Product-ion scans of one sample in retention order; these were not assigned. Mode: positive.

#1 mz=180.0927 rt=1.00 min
"mz","I"
"171.087","1.000"
"180.092","0.966"
"125.099","0.174"
"123.044","0.168"
"107.083","0.134"
"173.082","0.108"
"120.974","0.100"
"150.065","0.094"
"163.114","0.091"
"162.078","0.083"
"162.143","0.074"
"134.969","0.071"
"134.034","0.068"
"143.107","0.068"
"147.993","0.068"
"174.982","0.068"
"160.962","0.066"
"163.080","0.066"

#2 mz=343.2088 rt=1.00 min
"mz","I"
"183.100","1.000"
"184.101","0.147"
"163.075","0.116"

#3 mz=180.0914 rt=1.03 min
"mz","I"
"180.092","1.000"
"171.085","0.523"
"144.060","0.130"
"150.086","0.099"
"163.069","0.097"
"176.041","0.097"
"110.059","0.087"
"143.108","0.084"
"118.046","0.082"
"143.881","0.079"
"107.090","0.074"
"165.029","0.069"
"109.104","0.066"
"159.069","0.066"
"161.096","0.066"
"127.052","0.061"
"149.027","0.061"
"159.010","0.061"

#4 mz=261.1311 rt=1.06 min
"mz","I"
"261.132","1.000"
"143.106","0.332"
"163.008","0.072"
"84.047","0.052"
"183.100","0.052"
"125.092","0.050"
"113.062","0.049"
"183.041","0.046"
"180.082","0.044"
"218.046","0.044"
"245.093","0.044"
"153.979","0.043"
"184.006","0.043"
"198.923","0.043"
"235.000","0.043"
"132.104","0.041"
"199.058","0.040"
"199.967","0.040"

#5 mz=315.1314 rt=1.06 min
"mz","I"
"149.060","1.000"
"105.033","0.177"
"157.087","0.109"
"150.066","0.104"
"187.083","0.069"
"299.103","0.063"
"119.003","0.058"
"184.039","0.055"
"299.080","0.055"
"269.066","0.048"
"185.080","0.045"
"176.893","0.043"
"285.899","0.043"
"193.003","0.042"
"215.121","0.042"

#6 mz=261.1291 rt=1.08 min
"mz","I"
"261.131","1.000"
"171.084","0.077"
"243.028","0.074"
"245.026","0.072"
"223.102","0.069"
"233.050","0.063"
"125.098","0.061"
"126.004","0.060"
"135.079","0.053"
"183.097","0.052"
"194.950","0.050"
"86.098","0.049"
"84.045","0.046"
"113.058","0.042"
"172.074","0.042"
"180.886","0.041"
"188.077","0.041"
"245.077","0.039"

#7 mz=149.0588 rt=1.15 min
"mz","I"
"149.059","1.000"
"105.036","0.166"
"113.967","0.062"
"132.005","0.046"
"134.029","0.046"
"128.025","0.039"
"146.025","0.039"
"95.046","0.037"
"112.030","0.037"
"122.068","0.034"
"130.008","0.034"
"127.059","0.033"
"97.027","0.023"

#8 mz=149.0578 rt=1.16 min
"mz","I"
"149.060","1.000"
"105.034","0.199"
"122.019","0.152"
"97.013","0.066"
"125.038","0.058"
"140.956","0.058"
"139.978","0.056"
"131.972","0.052"
"130.006","0.050"
"117.016","0.048"
"129.949","0.041"
"130.946","0.041"
"131.049","0.039"
"105.076","0.035"
"128.018","0.033"

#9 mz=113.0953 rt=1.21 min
"mz","I"
"108.959","1.000"
"90.949","0.580"
"113.096","0.580"
"95.051","0.540"

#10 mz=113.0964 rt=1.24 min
"mz","I"
"113.099","1.000"
"100.028","0.437"
"97.063","0.381"
"79.057","0.222"
"108.010","0.190"
"95.047","0.175"
"90.947","0.143"
"106.964","0.127"

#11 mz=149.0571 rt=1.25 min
"mz","I"
"149.060","1.000"
"105.035","0.151"
"86.022","0.045"
"139.013","0.043"
"136.039","0.039"
"121.065","0.036"
"131.962","0.036"
"84.961","0.032"
"147.080","0.032"
"134.998","0.030"
"130.025","0.029"
"130.984","0.029"
"95.051","0.025"
"141.091","0.025"
"127.034","0.023"

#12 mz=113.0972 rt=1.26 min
"mz","I"
"90.948","1.000"
"113.099","0.599"
"108.957","0.433"
"95.045","0.376"
"95.085","0.357"

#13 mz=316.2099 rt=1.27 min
"mz","I"
"149.061","1.000"
"150.065","0.137"
"105.033","0.134"
"287.091","0.058"
"314.160","0.055"
"131.002","0.045"
"274.865","0.041"
"105.007","0.040"

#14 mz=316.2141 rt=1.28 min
"mz","I"
"149.060","1.000"
"316.211","0.241"
"150.063","0.155"
"176.086","0.046"
"244.099","0.042"

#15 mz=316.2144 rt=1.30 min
"mz","I"
"149.061","1.000"
"316.210","0.252"
"150.065","0.140"
"105.034","0.080"
"159.066","0.075"
"158.087","0.055"
"176.093","0.051"
"197.133","0.051"
"216.125","0.044"

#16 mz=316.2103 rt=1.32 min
"mz","I"
"149.061","1.000"
"150.062","0.138"
"105.035","0.137"
"316.211","0.119"
"176.095","0.069"
"216.126","0.065"
"159.067","0.046"

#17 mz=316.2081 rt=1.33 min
"mz","I"
"149.060","1.000"
"150.063","0.218"
"176.093","0.079"
"314.158","0.061"
"216.125","0.044"
"211.110","0.043"
"186.151","0.041"

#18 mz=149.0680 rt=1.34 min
"mz","I"
"105.033","1.000"
"125.093","0.151"
"147.063","0.142"
"132.002","0.129"
"140.949","0.116"
"106.035","0.108"
"127.000","0.091"
"146.963","0.078"
"113.974","0.069"

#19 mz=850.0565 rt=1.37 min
"mz","I"
"808.001","1.000"
"850.051","0.250"
"809.025","0.120"
"246.922","0.096"
"220.122","0.087"
"319.937","0.078"
"675.999","0.078"
"635.016","0.076"
"403.900","0.074"
"669.753","0.074"
"660.076","0.067"
"498.400","0.065"
"400.341","0.063"
"716.856","0.063"
"465.952","0.061"
"482.892","0.061"
"339.006","0.059"
"441.817","0.057"

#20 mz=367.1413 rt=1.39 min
"mz","I"
"365.140","1.000"
"367.137","0.135"
"331.986","0.120"
"149.945","0.114"
"184.168","0.108"
"270.247","0.108"
"324.053","0.102"
"251.096","0.098"
"253.017","0.098"
"225.018","0.095"
"134.976","0.089"
"348.341","0.089"
"222.165","0.086"
"243.086","0.086"
"310.931","0.086"
"313.976","0.080"
"240.022","0.074"
"136.067","0.071"

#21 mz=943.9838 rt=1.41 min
"mz","I"
"943.991","1.000"
"832.974","0.111"
"223.142","0.104"
"464.130","0.101"
"594.408","0.090"
"663.999","0.090"
"922.030","0.090"
"337.099","0.083"
"745.438","0.083"
"438.085","0.080"
"584.174","0.080"
"614.638","0.080"
"780.745","0.076"
"825.589","0.076"
"566.878","0.073"
"686.896","0.073"
"699.037","0.073"
"725.049","0.069"

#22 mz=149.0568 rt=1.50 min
"mz","I"
"149.060","1.000"
"106.038","0.114"
"116.050","0.067"
"88.992","0.062"
"105.034","0.052"
"132.004","0.032"

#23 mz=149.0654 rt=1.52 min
"mz","I"
"105.034","1.000"
"106.024","0.344"
"116.964","0.273"
"139.033","0.258"
"119.090","0.250"
"132.003","0.242"
"121.042","0.234"
"91.056","0.219"
"99.045","0.219"
"139.000","0.219"
"131.080","0.203"
"102.055","0.148"
"122.017","0.148"

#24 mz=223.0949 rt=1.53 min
"mz","I"
"223.094","1.000"
"177.984","0.139"
"106.053","0.124"
"129.104","0.109"
"206.057","0.109"
"107.050","0.103"
"170.965","0.097"
"200.101","0.094"
"221.175","0.094"
"125.090","0.088"
"195.105","0.088"
"206.988","0.088"
"97.989","0.085"
"207.152","0.085"
"105.037","0.082"
"159.977","0.082"
"181.009","0.079"
"198.951","0.079"

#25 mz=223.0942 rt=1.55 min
"mz","I"
"223.093","1.000"
"104.070","0.126"
"113.967","0.101"
"152.948","0.098"
"174.060","0.098"
"192.047","0.098"
"191.049","0.076"
"102.100","0.071"
"133.084","0.071"
"135.049","0.071"
"149.012","0.071"
"157.074","0.071"
"163.033","0.068"
"188.127","0.063"
"216.982","0.060"
"141.958","0.057"
"177.957","0.057"
"105.045","0.055"

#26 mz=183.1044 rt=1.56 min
"mz","I"
"183.101","1.000"
"159.970","0.780"
"131.978","0.308"
"97.969","0.273"
"165.092","0.250"
"155.106","0.173"
"141.962","0.153"
"113.965","0.140"
"177.980","0.133"
"160.975","0.104"
"150.032","0.098"
"99.043","0.089"
"141.089","0.084"
"159.007","0.080"
"177.944","0.080"
"176.061","0.067"
"97.064","0.064"
"130.048","0.064"

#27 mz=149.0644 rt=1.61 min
"mz","I"
"149.061","1.000"
"105.034","0.155"
"95.049","0.091"
"135.050","0.058"
"102.973","0.049"
"118.997","0.046"
"122.020","0.039"
"106.037","0.033"
"121.030","0.033"
"77.036","0.030"
"126.052","0.030"
"145.008","0.027"

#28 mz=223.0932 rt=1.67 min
"mz","I"
"223.094","1.000"
"177.056","0.092"
"164.071","0.085"
"143.998","0.074"
"99.044","0.067"
"85.062","0.063"
"189.136","0.061"
"149.002","0.056"
"207.138","0.056"
"206.085","0.054"
"219.006","0.054"
"134.926","0.049"
"180.145","0.049"
"200.979","0.047"
"199.968","0.045"
"196.987","0.036"

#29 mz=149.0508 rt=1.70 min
"mz","I"
"105.034","1.000"
"95.051","0.984"
"131.055","0.593"
"106.036","0.526"
"135.048","0.475"
"84.953","0.441"
"130.004","0.339"
"138.054","0.339"
"142.998","0.305"

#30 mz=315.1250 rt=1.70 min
"mz","I"
"149.060","1.000"
"150.064","0.112"
"120.079","0.101"
"116.110","0.090"
"313.238","0.082"
"160.844","0.046"
"296.176","0.043"
"151.038","0.042"

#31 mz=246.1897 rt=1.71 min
"mz","I"
"86.096","1.000"
"139.115","0.102"
"182.998","0.097"
"226.996","0.083"
"210.008","0.080"
"224.129","0.075"
"85.030","0.068"
"184.049","0.068"
"236.109","0.068"
"131.055","0.062"
"151.036","0.062"
"235.039","0.062"
"224.181","0.055"
"130.084","0.052"
"196.968","0.052"
"204.029","0.052"
"99.079","0.050"
"120.078","0.050"

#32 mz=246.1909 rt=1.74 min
"mz","I"
"86.098","1.000"
"129.102","0.217"
"199.178","0.162"
"120.085","0.094"
"132.102","0.082"
"234.089","0.078"
"87.096","0.076"
"77.021","0.065"
"85.087","0.065"
"147.110","0.063"
"153.096","0.061"
"201.027","0.059"
"207.112","0.057"
"149.093","0.055"
"186.147","0.053"
"177.996","0.047"
"124.089","0.045"
"105.033","0.043"

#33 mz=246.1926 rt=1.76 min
"mz","I"
"86.097","1.000"
"133.109","0.156"
"187.059","0.104"
"159.074","0.068"
"173.070","0.068"
"196.121","0.068"
"211.143","0.068"
"129.100","0.059"
"180.028","0.059"
"185.076","0.057"
"163.043","0.053"
"197.044","0.051"
"95.084","0.046"
"130.089","0.046"
"130.999","0.046"
"132.098","0.046"
"171.033","0.044"
"84.084","0.042"

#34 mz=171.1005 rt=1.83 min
"mz","I"
"171.098","1.000"
"169.050","0.084"
"160.036","0.075"
"148.975","0.064"
"166.010","0.064"
"138.992","0.060"
"143.061","0.058"
"135.029","0.056"
"148.020","0.055"
"153.125","0.053"
"168.903","0.049"
"141.984","0.047"
"159.057","0.047"
"127.055","0.046"
"142.050","0.046"
"111.080","0.044"
"155.113","0.044"
"109.027","0.042"

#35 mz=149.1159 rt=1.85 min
"mz","I"
"140.951","1.000"
"105.033","0.860"
"131.114","0.800"
"146.030","0.760"
"84.961","0.640"
"95.047","0.460"
"77.024","0.420"
"122.020","0.420"
"131.961","0.360"

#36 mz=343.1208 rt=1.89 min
"mz","I"
"163.076","1.000"
"172.949","0.162"
"201.127","0.155"
"341.121","0.151"
"105.035","0.148"
"164.075","0.145"
"154.878","0.138"
"287.986","0.131"
"204.080","0.125"
"86.044","0.118"
"181.049","0.118"
"315.097","0.115"
"135.079","0.111"
"280.058","0.108"
"91.038","0.104"
"199.079","0.104"
"200.142","0.104"
"263.052","0.101"

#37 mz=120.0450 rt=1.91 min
"mz","I"
"120.045","1.000"
"92.051","0.328"
"97.001","0.050"
"115.965","0.039"
"92.028","0.033"
"76.956","0.031"
"115.006","0.026"

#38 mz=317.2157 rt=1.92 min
"mz","I"
"149.061","1.000"
"102.093","0.859"
"150.063","0.468"
"123.116","0.350"
"159.112","0.297"
"317.213","0.259"
"187.107","0.209"
"103.095","0.168"
"173.122","0.168"
"128.109","0.132"
"132.105","0.125"
"261.106","0.120"
"225.093","0.098"
"114.091","0.086"
"86.099","0.079"
"115.041","0.079"
"124.119","0.079"
"201.121","0.079"

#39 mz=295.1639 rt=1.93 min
"mz","I"
"295.166","1.000"
"195.116","0.225"
"221.115","0.084"
"189.032","0.069"
"271.185","0.069"
"181.043","0.064"
"254.984","0.062"
"222.119","0.060"
"155.030","0.058"
"177.104","0.058"
"211.890","0.056"
"224.115","0.055"
"103.074","0.053"
"185.126","0.053"
"133.081","0.051"
"233.066","0.051"
"197.130","0.049"
"278.072","0.049"

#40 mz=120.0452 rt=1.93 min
"mz","I"
"120.045","1.000"
"93.047","0.041"
"92.051","0.034"
"95.048","0.033"
"96.998","0.031"
"88.026","0.025"
"110.062","0.025"

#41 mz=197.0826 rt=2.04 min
"mz","I"
"151.039","1.000"
"197.079","0.843"
"125.062","0.466"
"179.069","0.296"
"193.122","0.105"
"152.049","0.094"
"109.112","0.092"
"134.938","0.092"
"125.962","0.084"
"130.003","0.081"
"165.024","0.079"
"180.076","0.079"
"163.116","0.071"
"149.959","0.065"
"151.078","0.065"
"98.059","0.063"
"100.076","0.060"
"121.098","0.060"

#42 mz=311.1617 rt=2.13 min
"mz","I"
"311.160","1.000"
"81.071","0.161"
"293.148","0.151"
"129.103","0.129"
"149.058","0.129"
"253.112","0.129"
"175.089","0.123"
"221.114","0.123"
"290.909","0.120"
"254.055","0.117"
"248.071","0.110"
"309.124","0.110"
"123.051","0.107"
"133.083","0.107"
"164.001","0.107"
"169.106","0.107"
"286.127","0.098"
"299.063","0.095"

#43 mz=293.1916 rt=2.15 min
"mz","I"
"293.193","1.000"
"193.137","0.547"
"202.108","0.448"
"145.052","0.322"
"102.092","0.296"
"81.072","0.144"
"123.115","0.133"
"128.111","0.122"
"86.096","0.116"
"194.139","0.116"
"238.128","0.103"
"208.983","0.094"
"162.079","0.082"
"195.961","0.079"
"176.108","0.077"
"215.135","0.075"
"208.097","0.073"
"284.184","0.071"

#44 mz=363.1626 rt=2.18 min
"mz","I"
"363.163","1.000"
"120.084","0.058"
"305.160","0.051"
"185.161","0.045"
"337.210","0.044"
"143.094","0.043"
"164.147","0.043"
"213.015","0.043"
"131.078","0.040"
"149.020","0.040"
"179.079","0.040"
"260.046","0.039"
"253.139","0.038"
"356.191","0.037"
"185.126","0.036"
"165.070","0.032"
"232.069","0.032"
"305.135","0.032"

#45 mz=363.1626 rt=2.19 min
"mz","I"
"363.164","1.000"
"213.163","0.073"
"347.177","0.071"
"334.098","0.068"
"164.078","0.061"
"120.077","0.060"
"290.844","0.060"
"303.118","0.058"
"146.118","0.053"
"240.088","0.053"
"263.143","0.053"
"206.995","0.050"
"222.075","0.050"
"247.026","0.048"
"272.110","0.048"
"177.085","0.046"
"223.120","0.043"
"321.064","0.043"

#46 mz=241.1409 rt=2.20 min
"mz","I"
"241.142","1.000"
"86.097","0.056"
"84.077","0.054"
"160.068","0.044"
"177.068","0.042"
"223.035","0.042"
"225.135","0.042"
"187.012","0.037"
"222.117","0.037"
"181.120","0.035"
"194.045","0.035"
"206.012","0.035"
"153.097","0.031"
"199.063","0.031"
"223.136","0.031"
"87.044","0.030"
"129.106","0.030"
"102.093","0.029"

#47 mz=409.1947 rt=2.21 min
"mz","I"
"391.194","1.000"
"381.179","0.440"
"214.018","0.400"
"378.670","0.400"
"313.112","0.390"
"404.249","0.360"
"129.105","0.340"
"347.074","0.330"
"398.680","0.330"
"193.094","0.320"
"375.139","0.320"
"407.189","0.310"
"348.992","0.300"
"390.687","0.300"
"392.202","0.300"
"320.828","0.290"
"360.062","0.290"
"378.896","0.290"

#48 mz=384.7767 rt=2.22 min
"mz","I"
"384.773","1.000"
"102.092","0.222"
"123.120","0.140"
"269.114","0.106"
"128.079","0.101"
"172.079","0.101"
"85.066","0.088"
"194.001","0.088"
"295.080","0.088"
"236.082","0.083"
"309.088","0.083"
"383.076","0.083"
"129.103","0.080"
"227.122","0.080"
"383.205","0.078"
"83.052","0.075"
"259.089","0.072"
"145.052","0.070"

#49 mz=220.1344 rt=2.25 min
"mz","I"
"220.133","1.000"
"84.080","0.355"
"183.138","0.091"
"107.049","0.087"
"184.106","0.087"
"134.043","0.084"
"116.937","0.077"
"127.026","0.077"
"176.070","0.075"
"188.989","0.075"
"93.067","0.073"
"190.060","0.073"
"85.085","0.064"
"161.100","0.064"
"95.088","0.061"
"174.060","0.061"
"205.057","0.061"
"141.069","0.057"

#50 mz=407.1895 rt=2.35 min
"mz","I"
"407.189","1.000"
"349.184","0.115"
"295.118","0.077"
"211.010","0.055"
"391.205","0.049"
"328.002","0.045"
"165.040","0.044"
"254.071","0.044"
"102.059","0.043"
"158.135","0.042"
"190.999","0.042"
"322.269","0.042"
"345.073","0.042"
"163.027","0.038"
"202.043","0.038"
"236.988","0.037"
"337.888","0.037"
"188.084","0.035"

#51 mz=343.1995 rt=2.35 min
"mz","I"
"202.110","1.000"
"145.051","0.610"
"163.076","0.503"
"123.118","0.431"
"243.145","0.424"
"105.035","0.414"
"129.105","0.214"
"202.084","0.197"
"302.722","0.176"
"203.110","0.172"
"267.110","0.148"
"324.181","0.134"
"253.896","0.128"
"341.192","0.128"
"283.114","0.124"
"308.154","0.124"
"248.013","0.121"
"203.036","0.114"

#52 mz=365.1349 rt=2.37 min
"mz","I"
"365.136","1.000"
"136.076","0.218"
"243.101","0.177"
"173.127","0.136"
"342.872","0.118"
"236.140","0.115"
"267.131","0.112"
"83.086","0.106"
"305.219","0.103"
"214.098","0.100"
"319.066","0.097"
"137.058","0.094"
"201.090","0.091"
"126.092","0.089"
"188.993","0.089"
"300.198","0.089"
"354.134","0.089"
"184.097","0.086"

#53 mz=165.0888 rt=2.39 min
"mz","I"
"165.090","1.000"
"125.982","0.092"
"160.995","0.079"
"143.057","0.077"
"134.057","0.073"
"83.061","0.068"
"144.001","0.062"
"109.041","0.058"
"119.100","0.058"
"144.068","0.058"
"139.091","0.056"
"151.034","0.051"
"84.959","0.041"
"143.846","0.041"
"161.094","0.041"
"147.044","0.038"
"148.086","0.038"

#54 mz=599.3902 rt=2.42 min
"mz","I"
"599.394","1.000"
"337.105","0.298"
"102.091","0.288"
"283.153","0.227"
"311.151","0.132"
"243.113","0.120"
"183.060","0.115"
"338.116","0.115"
"435.189","0.110"
"489.592","0.107"
"480.140","0.100"
"281.139","0.088"
"353.195","0.088"
"161.059","0.085"
"352.128","0.085"
"136.062","0.081"
"387.243","0.081"
"531.798","0.081"

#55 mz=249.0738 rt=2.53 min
"mz","I"
"249.074","1.000"
"235.956","0.126"
"121.103","0.098"
"176.028","0.090"
"205.047","0.081"
"229.112","0.079"
"233.057","0.076"
"244.043","0.076"
"128.050","0.073"
"147.082","0.070"
"221.047","0.070"
"230.097","0.070"
"95.081","0.067"
"105.065","0.067"
"142.996","0.067"
"81.074","0.062"
"196.938","0.062"
"206.120","0.062"

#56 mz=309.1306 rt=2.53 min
"mz","I"
"309.132","1.000"
"307.203","0.124"
"234.094","0.111"
"307.110","0.106"
"291.135","0.085"
"307.149","0.083"
"291.263","0.074"
"252.094","0.060"
"253.074","0.058"
"143.094","0.054"
"302.123","0.049"
"86.096","0.047"
"152.101","0.047"
"257.075","0.047"
"117.061","0.044"
"275.101","0.044"
"125.061","0.042"
"239.128","0.042"

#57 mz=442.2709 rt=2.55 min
"mz","I"
"442.272","1.000"
"206.121","0.451"
"277.217","0.184"
"215.139","0.154"
"285.074","0.154"
"350.135","0.122"
"330.032","0.116"
"376.745","0.111"
"253.141","0.108"
"207.122","0.103"
"299.853","0.103"
"408.205","0.100"
"205.139","0.097"
"231.055","0.097"
"247.998","0.097"
"322.126","0.097"
"413.302","0.097"
"440.240","0.097"

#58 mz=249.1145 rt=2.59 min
"mz","I"
"249.115","1.000"
"159.085","0.103"
"227.105","0.072"
"170.072","0.070"
"189.075","0.063"
"218.095","0.061"
"191.073","0.056"
"155.061","0.053"
"204.075","0.053"
"221.119","0.051"
"219.103","0.048"
"231.052","0.045"
"187.081","0.044"
"139.061","0.042"
"113.058","0.038"
"173.053","0.038"
"193.105","0.038"
"238.096","0.038"

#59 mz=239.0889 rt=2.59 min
"mz","I"
"239.089","1.000"
"235.086","0.102"
"215.921","0.062"
"195.045","0.059"
"237.099","0.059"
"236.013","0.055"
"84.079","0.052"
"236.071","0.052"
"125.982","0.049"
"130.072","0.049"
"214.921","0.049"
"220.104","0.047"
"197.091","0.045"
"85.066","0.044"
"156.081","0.044"
"233.068","0.042"
"116.060","0.040"
"175.980","0.040"

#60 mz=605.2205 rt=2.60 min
"mz","I"
"605.223","1.000"
"267.153","0.095"
"337.109","0.072"
"602.217","0.072"
"602.316","0.072"
"323.157","0.062"
"293.141","0.057"
"205.096","0.055"
"361.114","0.051"
"483.218","0.051"
"250.114","0.049"
"407.144","0.049"
"283.139","0.048"
"603.214","0.048"
"447.148","0.046"
"483.663","0.046"
"584.156","0.046"
"399.202","0.045"

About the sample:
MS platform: maXis
Study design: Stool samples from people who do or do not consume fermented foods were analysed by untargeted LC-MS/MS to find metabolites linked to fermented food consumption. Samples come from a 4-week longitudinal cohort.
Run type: blank
Dataset: Danone fermentation study
